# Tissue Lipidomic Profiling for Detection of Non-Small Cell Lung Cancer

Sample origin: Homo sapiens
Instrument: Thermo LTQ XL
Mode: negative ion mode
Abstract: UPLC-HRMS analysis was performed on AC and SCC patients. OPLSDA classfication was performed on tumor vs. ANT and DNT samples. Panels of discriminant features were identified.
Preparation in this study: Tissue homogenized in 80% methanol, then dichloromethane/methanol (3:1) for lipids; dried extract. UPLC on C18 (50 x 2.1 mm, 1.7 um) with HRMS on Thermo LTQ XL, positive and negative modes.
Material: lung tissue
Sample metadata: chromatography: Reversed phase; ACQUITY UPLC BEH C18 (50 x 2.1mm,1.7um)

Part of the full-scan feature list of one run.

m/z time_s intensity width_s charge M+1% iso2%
800.6724 809 1.2e5 5 - - -
155.0352 809 9.3e4 10 - - -
156.0556 809 8.9e4 14 - - -
736.5288 809 8.0e4 20 - - -
113.0230 809 7.4e4 27 - - -
742.5406 810 6.4e5 33 - - -
1166.7799 810 4.7e5 9 1 64 28
1169.8391 810 3.0e5 11 1 75 -
927.6762 810 2.4e5 17 - - -
716.5244 810 2.2e5 35 - - -
783.9668 810 1.9e5 12 2 104 -
893.6997 810 1.6e5 11 - - -
367.2642 810 1.5e5 35 - - -
768.5928 810 1.4e5 19 1 49 -
673.4815 810 1.0e5 31 - - -
803.6290 812 3.5e5 35 - - -
278.0928 812 1.5e5 11 - - -
854.5912 812 1.4e5 18 - - -
910.5641 812 1.3e5 7 - - -
892.6068 812 1.2e5 36 - - -
577.5204 812 1.0e5 14 - - -
584.5256 812 8.8e4 11 - - -
116.0339 812 8.6e4 24 - - -
866.5905 813 3.5e5 18 1 53 -
799.6651 813 2.6e5 9 - - -
1198.8061 813 2.5e5 11 1 76 -
773.6480 813 2.2e5 25 - - -
187.9410 813 2.1e5 25 - - -
920.6768 813 1.6e5 17 1 64 -
948.7071 813 1.5e5 14 - - -
901.6593 813 1.3e5 25 - - -
610.5417 814 2.2e5 18 - - -
657.5787 814 2.0e5 9 - - -
1186.7353 814 1.6e5 29 - - -
664.6236 814 1.0e5 12 - - -
845.5423 814 8.3e4 9 - - -
609.5575 814 7.2e4 17 - - -
248.0574 814 7.0e4 9 - - -
761.6110 815 4.2e5 8 - - -
700.6026 815 4.0e5 9 - - -
903.7179 815 3.1e5 10 1 62 -
836.6506 815 1.1e5 11 - - -
684.5912 815 1.1e5 6 - - -
211.1536 815 8.7e4 9 - - -
913.5878 815 7.9e4 18 - - -
811.6720 815 7.8e4 10 - - -
207.0504 815 7.2e4 8 - - -
121.0030 815 7.2e4 20 - - -
101.0229 815 6.6e4 17 - - -
785.6523 816 6.3e5 8 1 41 -
727.6215 816 5.4e5 8 1 49 -
701.6063 816 4.5e5 7 1 43 -
1004.7282 816 2.6e5 7 1 54 -
831.6142 816 1.9e5 7 - - -
642.5610 816 1.9e5 7 - - -
792.5361 816 1.6e5 8 - - -
674.5861 816 1.4e5 7 - - -
762.5291 816 1.3e5 17 - - -
837.6449 816 1.3e5 10 1 50 -
1154.8458 816 1.3e5 19 - - -
630.5600 816 1.3e5 6 - - -
1177.7990 816 1.0e5 11 - - -
723.4946 816 9.6e4 17 - - -
495.4783 816 8.4e4 16 - - -
173.0810 816 8.0e4 12 - - -
695.5951 817 6.0e5 11 1 43 -
669.5792 817 4.8e5 8 1 47 -
913.6639 817 4.7e5 14 1 60 21
720.5769 817 4.2e5 5 1 44 -
668.5759 817 3.8e5 12 - - -
219.0453 817 2.5e5 25 - - -
1187.7425 817 1.9e5 16 1 71 -
694.5958 817 1.2e5 10 - - -
889.7017 817 1.1e5 10 - - -
721.6104 817 8.4e4 8 - - -
221.0463 817 7.7e4 14 - - -
211.4204 817 7.2e4 8 - - -
473.2825 817 6.9e4 14 - - -
812.5445 819 4.1e5 38 1 59 -
760.5139 819 2.7e5 17 1 41 -
752.5991 819 2.2e5 9 1 60 -
776.6021 819 1.7e5 11 - - -
804.6322 819 1.7e5 25 - - -
870.6616 819 1.6e5 15 - - -
632.5975 819 1.2e5 9 - - -
736.6467 819 1.2e5 8 - - -
699.4967 819 1.0e5 25 - - -
888.5670 819 9.0e4 21 - - -
698.5863 819 8.8e4 8 - - -
960.6562 819 8.1e4 11 - - -
708.6178 821 5.4e5 11 - - -
863.5662 821 4.3e5 34 1 62 -
725.6068 821 1.2e5 14 - - -
1036.7506 821 8.3e4 10 - - -
662.6092 821 7.6e4 10 - - -
890.6963 822 1.6e5 14 1 57 -
668.6195 822 1.2e5 7 - - -
850.6336 822 1.1e5 7 - - -
902.7058 822 1.1e5 9 - - -
647.4664 822 6.9e4 8 - - -
229.0249 822 6.2e4 15 - - -
224.8030 823 1.6e5 11 - - -
1151.8261 823 9.9e4 11 - - -
1092.6606 823 9.7e4 8 - - -
196.9835 823 8.6e4 22 - - -
156.0556 823 7.3e4 7 - - -
790.9764 824 2.0e5 6 2 89 -
139.0058 824 1.8e5 16 - - -
848.6517 824 1.2e5 6 - - -
189.0072 824 1.2e5 19 - - -
836.6193 824 1.1e5 6 - - -
244.0671 824 9.8e4 24 - - -
134.8933 824 9.0e4 8 - - -
855.6605 825 3.7e5 9 1 48 -
938.6711 825 2.0e5 8 - - -
379.0826 825 1.8e5 14 - - -
786.6019 825 1.7e5 6 1 40 -
1034.7386 825 1.6e5 7 - - -
868.6897 825 1.4e5 7 1 64 -
226.8008 825 1.2e5 8 - - -
221.0241 825 1.1e5 37 - - -
1171.7699 825 8.7e4 5 - - -
1173.7773 825 7.5e4 5 - - -
294.1793 825 6.3e4 8 - - -
377.0857 826 5.7e5 14 - - -
676.6259 826 5.7e5 10 1 51 -
404.1046 826 3.5e5 15 - - -
455.1019 826 3.4e5 12 - - -
325.0777 826 2.3e5 14 - - -
884.6391 826 2.2e5 10 - - -
1134.7907 826 1.7e5 7 1 57 -
1124.7250 826 1.4e5 6 - - -
624.5947 826 1.4e5 7 - - -
1099.7127 826 1.4e5 7 - - -
131.2021 826 1.4e5 7 - - -
131.1990 826 1.3e5 7 - - -
469.0214 826 1.3e5 7 - - -
339.2001 826 1.0e5 14 - - -
131.3136 826 9.8e4 5 - - -
131.3105 826 8.6e4 5 - - -
650.6101 827 5.0e5 8 1 63 -
888.6705 827 4.7e5 10 1 68 -
728.6420 827 4.0e5 8 - - -
1153.8417 827 1.5e5 26 - - -
964.6887 827 9.7e4 6 - - -
734.6049 827 8.6e4 9 - - -
862.6571 829 4.0e5 6 - - -
914.6853 829 3.1e5 15 - - -
849.6978 829 1.7e5 13 - - -
209.0660 830 9.4e4 23 - - -
850.6681 832 5.1e5 16 1 85 -
784.6159 832 4.4e5 14 - - -
736.6471 832 3.7e5 13 1 58 -
173.1562 832 3.5e5 10 - - -
724.6445 832 1.6e5 6 - - -
1185.3102 832 1.5e5 14 - - -
173.4071 832 1.3e5 10 - - -
269.2122 832 1.1e5 8 - - -
182.0460 832 1.0e5 18 - - -
214.9244 833 3.8e5 11 - - -
551.5044 833 3.7e5 8 - - -
903.7185 833 3.1e5 13 1 73 -
215.1752 833 2.0e5 10 - - -
734.6294 833 1.2e5 10 - - -
216.0125 833 1.1e5 20 - - -
159.0301 833 8.4e4 19 - - -
705.6154 834 3.4e5 7 - - -
235.0624 834 3.1e5 13 - - -
942.7031 834 2.5e5 15 1 47 -
1041.7709 834 1.7e5 14 - - -
166.6522 834 1.3e5 8 - - -
786.6230 835 4.9e5 8 - - -
877.6878 835 3.4e5 9 - - -
835.6438 835 2.7e5 15 - - -
989.6503 835 1.7e5 17 - - -
689.6218 835 1.5e5 13 - - -
735.6240 835 1.4e5 6 - - -
748.5100 836 4.0e5 11 - - -
766.6193 836 3.4e5 8 - - -
133.0129 836 2.4e5 14 - - -
142.0497 836 9.7e4 126 - - -
1184.8100 838 2.5e5 21 - - -
910.6926 838 1.7e5 6 - - -
943.6554 838 1.5e5 15 1 63 -
940.7003 838 1.4e5 9 - - -
197.0459 838 9.0e4 121 - - -
134.0459 838 7.8e4 17 - - -
847.6244 839 3.0e5 11 - - -
882.7055 839 1.6e5 8 - - -
869.6096 839 1.5e5 7 - - -
850.6317 840 6.2e5 8 1 56 -
898.6544 840 4.7e5 15 1 56 -
770.6064 840 1.6e5 7 - - -
804.6320 840 1.1e5 16 - - -
777.9635 840 9.7e4 16 - - -
924.6715 841 3.7e5 7 1 53 24
1031.7329 841 1.8e5 19 1 66 -
810.6830 841 1.7e5 10 - - -
895.6251 841 1.4e5 9 - - -
950.7227 841 1.2e5 8 - - -
